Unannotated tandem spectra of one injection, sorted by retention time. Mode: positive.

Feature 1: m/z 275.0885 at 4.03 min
vs [50-100%] at m/z 275.0863.
m [4-15%] at m/z 97.0662,131.0891,159.0174,169.1617,171.1120,200.0838,201.0014,215.1881,222.1033,243.0889,255.1615,255.2510,258.1273.

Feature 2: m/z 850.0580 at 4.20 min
vs [50-100%] at m/z 808.0021.
s [15-50%] at m/z 809.0051.
m [4-15%] at m/z 319.9350,339.9413,431.9532,543.9604,563.9539,675.8691,675.9669,739.9540.
w [0-4%] at m/z 221.7568,232.9183,400.2333,655.9686.

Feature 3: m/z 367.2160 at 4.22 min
vs [50-100%] at m/z 365.1345.
m [4-15%] at m/z 79.0553,133.0998,184.1342,249.0826,365.1956,365.2237.
w [0-4%] at m/z 134.1111,167.1094,212.0813,217.1902,262.1650,317.1237,349.1973.

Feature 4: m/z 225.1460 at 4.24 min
vs [50-100%] at m/z 225.1456.
s [15-50%] at m/z 123.0816,153.0714,202.1094.
m [4-15%] at m/z 107.0755,110.1109,119.0608,145.0203,165.1535,169.0920,170.9139,175.0876,184.9881,203.1128.

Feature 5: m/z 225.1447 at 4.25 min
vs [50-100%] at m/z 225.1452.
m [4-15%] at m/z 87.0444,109.0619,116.9836,118.0916,192.0901,201.2295,202.1027,203.1101,207.0387,208.1027,210.9886,213.0789,213.1283.

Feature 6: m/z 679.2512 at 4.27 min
vs [50-100%] at m/z 337.1056,365.1369.
s [15-50%] at m/z 338.1080,366.1404.
m [4-15%] at m/z 254.1939,351.2086,367.0614,367.1310,367.2288,368.1310,387.2064,483.0487,532.7095,597.9587.

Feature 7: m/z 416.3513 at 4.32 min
vs [50-100%] at m/z 416.3547.
m [4-15%] at m/z 99.0397,143.0861,153.1158,161.1317,177.0728,251.1800,255.2071,273.2266,275.1052,295.1895,343.2219,379.2461,393.1261.

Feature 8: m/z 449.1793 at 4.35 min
vs [50-100%] at m/z 449.1760.
s [15-50%] at m/z 126.0940,245.1374,309.2627,333.0903,347.0233,447.1931,447.2372,447.2831.
m [4-15%] at m/z 163.0355,291.1518,389.1597,407.0694,423.1927.

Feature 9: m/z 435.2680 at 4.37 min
vs [50-100%] at m/z 435.2713.
s [15-50%] at m/z 433.2535.
m [4-15%] at m/z 99.1170,115.0699,147.0802,156.9958,227.9975,229.1305,245.1233,255.1685,351.2089,367.1752,415.2530,433.2003.

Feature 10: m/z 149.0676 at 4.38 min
vs [50-100%] at m/z 105.0355,135.1042.
s [15-50%] at m/z 96.0513,132.0009,134.0950.

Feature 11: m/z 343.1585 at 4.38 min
vs [50-100%] at m/z 163.0748.
s [15-50%] at m/z 164.0771.
m [4-15%] at m/z 81.0682,105.0350,124.0816,131.0833,135.1105,149.0190,165.1284,183.1006,228.0974,243.0215,244.0797,327.2131.

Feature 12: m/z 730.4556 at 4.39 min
vs [50-100%] at m/z 730.4482.
s [15-50%] at m/z 479.2827,480.2853,605.3747.
m [4-15%] at m/z 180.1059,212.1380,224.1317,280.1021,313.2003,415.9764,516.1359,525.2887,606.3735,728.4233.

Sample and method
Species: Homo sapiens
Acquired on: maXis
This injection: material: feces
Data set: Danone fermentation study
Tags: fecal, fermentation, fermented foods
